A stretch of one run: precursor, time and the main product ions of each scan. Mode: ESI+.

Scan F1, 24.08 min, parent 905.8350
MZ,int
576.3763,7
577.4657,16
578.4388,8
601.4499,10
602.5406,14
603.4848,46
604.4877,78
605.4870,100
606.5172,31
607.5216,12
621.4752,11
623.5123,11
625.5396,7
630.6202,16
631.5325,24
649.5334,15
887.5662,46
888.6292,22

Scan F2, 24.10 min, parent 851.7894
MZ,int
551.4239,22
552.4285,38
577.3643,55
578.4385,100
834.5644,9

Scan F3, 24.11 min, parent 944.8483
MZ,int
322.2855,2
576.3852,5
577.4803,37
578.4509,74
580.6055,9
603.4770,27
604.5605,74
633.5109,4
634.4456,9
661.4123,4
662.0455,7
662.6864,7
687.5850,4
688.5559,9
898.5956,100
916.6025,30

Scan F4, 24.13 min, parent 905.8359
MZ,int
576.3865,6
577.4058,10
579.6182,5
601.4706,8
602.4857,20
603.4835,39
604.4645,71
605.4937,100
606.5753,33
607.5797,14
623.4907,6
630.5268,16
631.5129,22
632.5873,7
649.5430,11
869.5349,7
887.6711,41
888.7200,16

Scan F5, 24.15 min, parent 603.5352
MZ,int
148.9992,10
150.9403,4
163.1519,6
164.9825,3
177.0367,4
191.1064,4
247.1259,30
263.1658,5
265.1661,100
303.1923,3
319.1953,5
321.2239,17
323.2704,3
337.2951,3
339.2231,25
341.2301,3
511.4351,3
529.4427,15

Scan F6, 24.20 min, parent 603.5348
MZ,int
149.0223,10
150.9802,3
163.0345,7
165.0609,4
177.0541,3
191.1485,3
245.1675,3
247.1962,25
263.2063,3
265.1405,100
303.3267,3
319.2147,5
321.1882,18
323.3682,3
339.2703,23
341.1913,3
511.5148,4
529.4384,17

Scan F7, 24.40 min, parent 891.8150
MZ,int
327.6808,13
551.5103,61
563.4639,37
576.6892,13
577.6750,13
578.5597,28
591.3870,100
592.4313,93
593.6938,15
603.5919,22
604.7249,23
605.5344,24
617.4578,24
618.3984,46
635.5005,18
727.7731,13
748.6829,15
831.0477,12

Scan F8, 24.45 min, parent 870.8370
MZ,int
224.2324,8
295.3636,5
416.4546,4
583.6070,100
584.5001,19
585.5284,16
586.4545,3
613.5453,17
727.4124,11
765.7811,8
853.9574,13

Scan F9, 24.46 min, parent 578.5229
MZ,int
134.9863,11
136.9840,7
148.9896,12
151.0245,8
163.0267,7
165.0349,8
221.0636,4
239.0813,30
240.1035,6
247.1551,27
248.1593,7
265.1772,100
266.1949,24
313.2088,19
314.2021,5
321.2607,15
503.4180,11
504.4914,5

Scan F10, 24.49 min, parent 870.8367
MZ,int
564.7276,5
582.5383,35
583.3195,100
584.0424,4
585.7768,19
614.4646,11

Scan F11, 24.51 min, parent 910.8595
MZ,int
598.6060,9
599.4910,17
600.5803,25
604.6074,15
605.5812,16
606.8153,8
624.5985,12
625.3833,64
626.4917,59
627.5585,100
628.5618,97
629.6039,12
630.4599,11
653.4240,34
654.4502,25
850.9083,10
889.9969,7
892.8412,14

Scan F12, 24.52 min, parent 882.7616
MZ,int
577.4711,21
578.5139,9
597.4120,7
598.5004,3
599.4325,100
600.4599,37
601.4669,3
603.5010,17
604.5016,8
625.4584,82
626.4338,30

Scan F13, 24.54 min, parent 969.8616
MZ,int
575.8266,7
592.5900,4
601.5589,22
603.5100,69
604.0909,2
605.6181,47
625.6925,6
629.4926,25
687.6123,15
839.2728,2
923.5867,100
924.4046,5
941.3672,7
952.7229,23

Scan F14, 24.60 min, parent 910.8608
MZ,int
577.5024,9
598.3643,8
599.5500,32
600.5498,11
604.6352,14
605.5497,18
606.4701,9
624.5361,10
625.4608,38
626.4841,73
627.4566,100
628.5555,53
629.5269,13
630.6469,10
652.6718,13
653.5629,41
654.5402,32
896.5587,9

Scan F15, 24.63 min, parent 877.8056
MZ,int
575.4732,5
577.4564,100
578.4874,5
579.6102,4
603.4271,62
604.3386,4
859.5418,17

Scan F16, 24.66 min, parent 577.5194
MZ,int
134.9947,8
136.9466,6
148.9905,13
150.9700,10
153.0922,3
163.0027,6
165.0037,8
177.1756,4
191.1493,3
221.1101,5
239.0829,26
247.1643,28
265.1406,100
295.2094,2
297.3405,3
313.1815,24
321.2208,13
503.4002,12

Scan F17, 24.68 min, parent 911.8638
MZ,int
345.3586,20
577.5874,16
598.5059,24
599.4877,44
600.5379,54
601.5566,35
606.5996,20
607.4547,14
613.3702,15
626.4524,67
627.4296,85
628.5482,96
629.6345,48
653.7487,15
654.5144,100
655.5500,69
761.3475,22
893.7754,45

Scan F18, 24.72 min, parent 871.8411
MZ,int
582.4725,36
583.5035,100
584.5000,51
585.5239,20
586.6387,9
853.5886,4
854.7322,4

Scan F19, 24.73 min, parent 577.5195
MZ,int
135.0645,10
136.9862,7
139.0968,3
148.9752,11
151.0083,7
163.0437,5
165.0770,6
177.0054,5
205.2274,3
221.2311,6
239.0405,35
247.1756,30
265.1815,100
297.2148,3
313.2435,24
321.3060,14
503.3890,12
521.4468,3

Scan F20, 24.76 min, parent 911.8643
MZ,int
577.6465,11
598.6910,26
599.5246,63
600.5461,39
601.5088,23
606.6583,19
607.6288,9
625.4545,16
626.5174,46
627.4399,79
628.4224,82
629.4639,82
630.7488,23
633.3676,7
653.6605,31
654.5941,100
655.5283,56
893.6401,8

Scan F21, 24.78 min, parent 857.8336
MZ,int
512.5939,3
542.4397,100
556.5178,16
573.4745,2
575.5906,3
584.5219,81
640.7388,15

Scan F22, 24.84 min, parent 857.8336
MZ,int
541.3899,2
542.4664,100
556.5038,17
583.5544,4
584.5040,84
640.5231,18

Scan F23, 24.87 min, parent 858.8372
MZ,int
542.4570,100
543.4486,65
556.4630,16
557.5413,12
584.4958,82
585.5218,59
640.5474,15
641.5445,14

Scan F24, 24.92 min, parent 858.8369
MZ,int
542.4802,100
543.4297,29
556.5263,14
557.4846,5
584.5465,78
585.5344,24
640.5464,15
641.6554,8

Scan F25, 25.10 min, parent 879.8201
MZ,int
550.5672,3
551.7169,4
552.4908,5
577.4644,44
578.4667,75
579.4680,34
580.5652,56
597.3547,6
605.5007,44
606.4922,100
608.6243,5
623.5195,4
862.4600,24

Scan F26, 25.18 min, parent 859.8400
MZ,int
542.5185,57
543.4881,100
544.4872,25
556.4993,8
557.4783,16
558.4719,3
584.5085,37
585.5316,89
586.5352,24
640.5733,7
641.6168,18
642.6929,6

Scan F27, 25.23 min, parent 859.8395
MZ,int
542.4874,55
543.4845,100
544.5204,11
556.5598,8
557.5333,14
558.5336,2
584.5103,36
585.4968,80
586.4953,10
640.6317,5
641.5874,20
642.6757,3

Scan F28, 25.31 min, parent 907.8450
MZ,int
575.4803,13
576.4604,37
577.5027,57
578.4775,61
579.4350,51
603.5082,14
604.5215,47
605.5307,72
606.5450,100
607.5117,100
608.5252,41
609.5105,29
631.4756,13
632.5115,77
633.5214,99
634.4968,14
889.5770,51
890.7234,8

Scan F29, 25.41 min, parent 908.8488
MZ,int
576.3813,22
577.4351,34
578.4183,52
579.4768,62
580.6057,44
604.4907,30
605.5322,56
606.6246,100
607.5275,88
608.5248,89
609.5381,43
610.5638,25
625.4675,33
632.5865,46
633.5176,82
634.5880,75
635.6451,28
890.8123,63

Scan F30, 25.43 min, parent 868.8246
MZ,int
579.5120,53
580.4686,100
581.4703,10

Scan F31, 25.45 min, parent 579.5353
MZ,int
137.0582,19
150.9995,12
152.9587,3
165.0130,13
179.0644,11
193.1750,3
235.1742,17
239.1640,6
253.0684,100
265.1608,5
266.3056,3
267.2276,4
271.1796,4
309.3129,11
311.2822,7
327.3017,4

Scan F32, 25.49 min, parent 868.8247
MZ,int
579.5172,49
580.4614,100
581.4698,22

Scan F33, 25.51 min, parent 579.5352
MZ,int
137.0731,14
139.1321,2
151.0662,13
153.0526,3
165.0083,10
171.0856,2
179.1254,9
235.2761,19
239.1538,3
253.0745,100
265.2914,2
266.1458,3
267.2586,2
271.1502,5
309.1740,7
311.3300,8
327.3394,4
510.9700,2

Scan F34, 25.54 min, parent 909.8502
MZ,int
575.5922,7
577.3616,13
578.6279,3
597.4296,48
599.4276,41
603.2597,7
603.7749,5
605.5186,22
607.5630,7
608.5842,6
625.4553,68
627.4304,95
629.5608,20
631.5331,14
633.6050,5
634.4891,3
653.4929,100
655.5059,5

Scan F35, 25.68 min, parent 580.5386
MZ,int
137.0214,12
139.0005,3
151.0840,13
152.1141,3
153.0910,2
165.0161,8
166.0599,3
179.0180,9
235.2283,16
236.2278,5
253.0617,100
254.0818,27
271.1049,3
309.2945,6
310.2596,3
311.3782,6
312.3465,3
327.3134,4

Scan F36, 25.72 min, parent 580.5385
MZ,int
137.0283,15
137.9701,2
139.0387,3
151.0858,11
153.0457,2
165.0194,12
179.0326,5
235.1271,18
236.1166,5
253.0662,100
254.1771,30
271.0944,3
309.2944,5
310.2526,3
311.1708,8
327.2776,3

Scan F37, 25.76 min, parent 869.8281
MZ,int
579.5105,20
580.5137,69
581.4967,100
582.4926,40

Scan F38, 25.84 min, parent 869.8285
MZ,int
579.5275,24
580.5266,81
581.5215,100
582.4908,57
584.6932,2

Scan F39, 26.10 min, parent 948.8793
MZ,int
579.5079,53
580.4365,89
594.6364,7
678.5416,11
812.8182,6
880.6642,32
888.6162,100

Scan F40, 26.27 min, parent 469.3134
MZ,int
299.2664,15
311.1288,9
325.1268,54
325.7101,9
381.8132,6
387.0093,7
395.9041,6
400.9426,100
402.0835,12
408.8710,10
422.9598,33
424.8151,6
425.8507,10
441.7194,6
450.8075,59
451.4365,52
452.3796,17
459.7416,7

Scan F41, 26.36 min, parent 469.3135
MZ,int
277.2280,4
299.1842,6
325.1332,39
333.0908,6
341.1956,7
349.2878,7
395.7596,10
400.8096,100
401.9655,18
410.7697,4
423.0159,21
423.9987,5
426.1386,4
433.1175,7
450.3702,17
451.0131,44
451.7747,33
452.4952,3

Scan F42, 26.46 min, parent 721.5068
MZ,int
255.1818,4
255.9575,7
283.1511,39
284.3221,46
397.0909,3
455.2265,10
533.6826,7
574.4999,11
652.7875,100
653.9091,5
661.2776,27
674.9424,50
675.4968,15
692.8640,8
697.0829,16

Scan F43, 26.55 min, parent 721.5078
MZ,int
183.9556,8
284.2839,39
290.8650,6
507.7855,8
532.0401,6
543.0389,7
592.9108,12
601.8658,7
652.7307,100
653.4064,7
660.9299,61
663.2236,7
668.8616,7
674.9064,40
678.8182,5
702.4381,17
703.1302,52
704.4546,3

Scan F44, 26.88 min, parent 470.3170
MZ,int
257.0129,56
326.2213,23
357.0024,16
393.9785,20
395.8299,28
396.4515,15
396.9899,20
401.9975,70
403.0170,30
409.9285,38
410.9101,50
412.0171,15
412.7051,25
423.8985,41
428.8990,14
451.8113,100
452.4005,26
453.1204,12

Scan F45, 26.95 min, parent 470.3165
MZ,int
256.8485,39
311.1279,6
325.3117,7
384.7701,11
387.9571,7
395.8852,13
401.8702,60
402.8635,12
409.9518,9
410.9506,29
411.8098,14
423.9404,31
425.4305,25
426.0794,12
426.9541,6
451.9051,100
453.0345,20
453.6857,6

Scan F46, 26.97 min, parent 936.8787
MZ,int
283.3112,8
527.3636,2
551.5963,5
577.7775,5
578.4938,66
579.6328,71
585.3985,7
606.4593,9
607.5887,5
634.5468,11
635.6580,14
636.7494,30
637.6118,25
649.7786,5
662.6188,38
663.6345,100
868.7848,16
890.5245,24

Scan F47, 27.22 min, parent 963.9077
MZ,int
577.4636,17
604.3604,17
605.5386,39
606.3154,26
635.6267,22
661.4980,15
662.6774,67
663.4700,100
664.6343,22
665.6800,11
683.5455,5
689.5443,19
690.9476,12
707.6868,10
850.6860,11
905.8663,11
918.5876,18
946.4985,12

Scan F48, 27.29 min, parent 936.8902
MZ,int
311.2769,10
577.5037,30
578.4949,76
579.4794,100
605.7018,13
606.5370,12
607.4150,14
634.4553,39
635.6683,33
636.5899,64
637.7015,55
661.6497,25
662.6057,80
663.5794,93
664.5353,13
868.6996,13
887.5001,5
919.2311,6

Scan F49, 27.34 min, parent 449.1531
MZ,int
235.9400,100
254.2543,8
363.9679,4
380.9248,21
382.1024,5
389.0086,8
393.2635,3
402.9715,12
405.0341,7
406.4766,7
413.2945,5
416.3560,3
421.3109,3
427.2749,2
430.3683,7
431.0230,25
432.8819,11

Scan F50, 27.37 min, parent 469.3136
MZ,int
129.1045,5
310.8974,7
325.0883,33
325.9548,3
339.0833,4
342.8640,2
382.0039,8
386.9066,4
400.8620,100
402.0005,14
408.8582,5
409.7257,6
411.0103,4
412.1898,4
422.7845,12
450.9984,62
451.7646,6
452.4331,7

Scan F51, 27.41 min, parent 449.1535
MZ,int
171.1428,3
235.9464,100
255.2737,4
337.0876,4
360.4047,3
363.9498,5
381.0107,23
381.8166,2
388.8135,8
393.4637,4
402.9683,12
412.7164,3
413.2706,2
418.9848,3
430.4253,10
430.9490,18
432.7694,12

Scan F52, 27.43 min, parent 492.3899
MZ,int
171.1322,100
362.9469,3
378.9390,2
406.9875,4
424.0418,8
424.9771,12
431.9928,3
432.9360,5
433.8850,3
447.0633,4
448.0420,4
473.7872,7
474.5082,19

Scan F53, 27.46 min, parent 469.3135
MZ,int
255.9541,6
299.2247,8
324.9998,41
352.3159,4
384.0445,5
395.9362,10
400.9634,100
402.0125,22
405.1341,4
408.9410,6
410.1331,9
413.6859,5
422.9335,31
423.9426,9
424.9104,6
425.9171,11
450.8350,72
452.3048,25

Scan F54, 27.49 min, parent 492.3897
MZ,int
171.0982,100
254.2944,3
362.9962,2
364.7915,4
378.8303,5
406.8905,4
423.8922,7
424.8983,19
431.9790,7
432.9026,10
446.0317,8
447.0186,8
448.9871,2
455.9000,2
473.7736,15

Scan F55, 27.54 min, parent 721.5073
MZ,int
283.3039,90
394.3636,3
508.0534,6
520.8582,7
652.7886,100
653.6364,3
661.0137,20
662.1818,3
674.6156,21
675.1317,31
675.6856,6
676.6789,5
679.9083,15
680.9091,3
698.4022,6
702.9492,12
703.5455,3
704.3451,8

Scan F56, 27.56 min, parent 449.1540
MZ,int
172.1619,3
199.1351,2
236.0501,100
254.2824,2
337.0984,3
366.9946,5
380.9207,22
388.8605,8
402.9262,11
403.8687,4
430.7544,25
431.3516,17
433.0844,10

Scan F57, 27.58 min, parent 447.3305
MZ,int
171.1278,33
302.8969,4
316.9630,5
343.1135,5
362.8686,3
364.8983,11
378.8531,100
379.8868,7
387.0643,7
400.9050,9
401.9148,5
403.8871,6
429.0013,23
430.4460,7
431.0163,66
437.8232,2

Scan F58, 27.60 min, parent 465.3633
MZ,int
133.0397,7
171.0528,100
172.0540,89
176.9981,4
251.9893,3
271.0760,3
283.0969,23
315.3513,3
350.9435,6
377.2201,2
396.9142,16
405.8801,3
406.9678,6
419.0052,10
420.9706,3
421.9861,7
446.9292,27
447.9099,29

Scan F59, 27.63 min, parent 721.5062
MZ,int
283.3177,100
284.2575,27
383.1818,3
557.0360,8
593.9547,9
614.0909,3
646.0000,3
648.0528,9
652.7631,88
653.7273,3
660.4582,25
661.0000,4
662.9091,3
674.9468,59
680.7618,7
692.5909,5
703.6297,16
711.8182,4

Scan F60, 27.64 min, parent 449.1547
MZ,int
236.0382,100
364.0338,3
380.8427,17
389.0406,11
390.9447,5
393.3860,2
402.9749,10
404.9388,2
407.1330,3
426.9489,3
431.1277,25
431.8563,3
433.0884,12

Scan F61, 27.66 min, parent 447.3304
MZ,int
171.1455,46
302.9269,6
317.0042,3
365.1059,6
378.8459,100
379.7477,6
386.9833,5
387.7855,2
388.9059,5
400.9554,6
401.8767,5
404.8868,6
422.7548,2
428.9836,24
430.9193,52

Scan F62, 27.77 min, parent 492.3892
MZ,int
171.0447,100
254.2107,2
279.1558,3
364.8588,6
378.8544,7
423.9061,8
424.9750,13
432.1308,2
432.7988,2
445.9421,4
449.0816,2
462.0181,3
474.0009,8
474.9746,10

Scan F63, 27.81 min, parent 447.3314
MZ,int
171.0288,38
302.9432,4
317.0262,4
342.9263,4
378.7876,100
379.7849,10
386.9442,8
387.8287,2
400.8400,8
401.7854,4
403.8995,4
428.9243,12
429.8061,4
431.0712,55

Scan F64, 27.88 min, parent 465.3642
MZ,int
133.1114,3
171.0113,100
172.0736,66
177.0600,3
283.0953,27
350.9191,5
380.1141,3
397.0299,11
397.8578,3
404.9003,5
406.9411,3
418.9362,6
419.9070,3
421.4580,6
446.8941,17
447.5226,8
448.1408,17

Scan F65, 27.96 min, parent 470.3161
MZ,int
212.8976,13
257.0089,100
344.4042,10
385.0942,14
395.9494,21
401.9092,49
402.7513,30
409.8526,24
410.5005,22
411.1996,24
411.8658,9
413.7654,17
423.8695,64
425.1924,10
426.0098,48
451.7008,93
452.4806,56
453.2299,12

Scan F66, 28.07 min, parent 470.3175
MZ,int
257.0172,32
260.0334,4
325.7733,6
326.3208,7
394.0174,15
396.0190,19
400.9566,5
401.9573,41
402.9044,13
409.9178,8
410.9676,8
423.9373,51
424.8846,23
425.9738,21
428.7216,6
450.0138,11
451.7332,100
452.7530,27

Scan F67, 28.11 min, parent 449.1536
MZ,int
235.9826,100
380.9591,20
389.0791,5
402.8298,8
430.9063,22
433.0490,5

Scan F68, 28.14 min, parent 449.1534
MZ,int
235.9779,100
365.0818,2
380.9005,17
402.9608,16
405.0208,3
430.9675,29
432.0447,4
432.9160,4

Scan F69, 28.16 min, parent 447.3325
MZ,int
171.1283,27
302.9516,6
342.9926,4
364.8953,6
378.8528,100
380.0166,3
386.8840,4
387.8210,4
389.0086,2
401.0503,2
402.0011,2
405.1078,2
429.0369,19
429.9462,3
430.9414,57

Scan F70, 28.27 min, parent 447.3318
MZ,int
171.1510,35
302.9087,3
342.9694,4
361.9392,2
364.9273,7
378.8368,100
379.8692,5
400.8961,5
405.2764,3
429.0835,22
430.8818,66

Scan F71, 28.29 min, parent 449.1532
MZ,int
235.0433,2
235.9518,100
239.0717,6
319.9121,4
334.8992,3
344.1846,2
360.9937,2
380.8756,30
388.7312,4
390.8913,2
403.1133,6
430.7219,26
431.6861,4
432.3542,2
433.0649,8

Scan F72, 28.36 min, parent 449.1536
MZ,int
172.0886,2
236.0000,100
239.0963,2
320.1389,5
380.9623,18
382.0470,3
388.9503,5
390.7262,4
402.8777,6
431.1494,18

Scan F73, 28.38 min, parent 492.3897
MZ,int
171.0387,100
279.0027,4
341.9226,3
379.0377,4
402.7155,2
403.9232,6
407.0980,6
423.9592,10
424.9877,28
432.8867,11
436.0811,5
445.9112,11
446.9525,8
447.8043,10
462.7686,5
473.8752,7
474.7688,17
475.5596,3

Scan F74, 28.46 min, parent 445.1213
MZ,int
341.0843,13
376.9236,10
385.0131,5
386.9576,2
398.9688,6
427.0350,30
428.9519,100

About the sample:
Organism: Mus musculus
Acquired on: LTQ-FT Thermo Scientific
Study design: Lipid droplets were isolated from hepatocytes of mice that were fed normal chow, fasted, or fed a high-fat diet. Lipidomic profiles of triacylglycerols and phospholipids were compared to see how nutritional stress changes the lipid droplet lipidome.
Genotype: wild type
Treatment: fed normal chow diet
Material: hepatocyte lipid droplets
Method: TG positive mode LC-MS, LTQ ion trap
Title: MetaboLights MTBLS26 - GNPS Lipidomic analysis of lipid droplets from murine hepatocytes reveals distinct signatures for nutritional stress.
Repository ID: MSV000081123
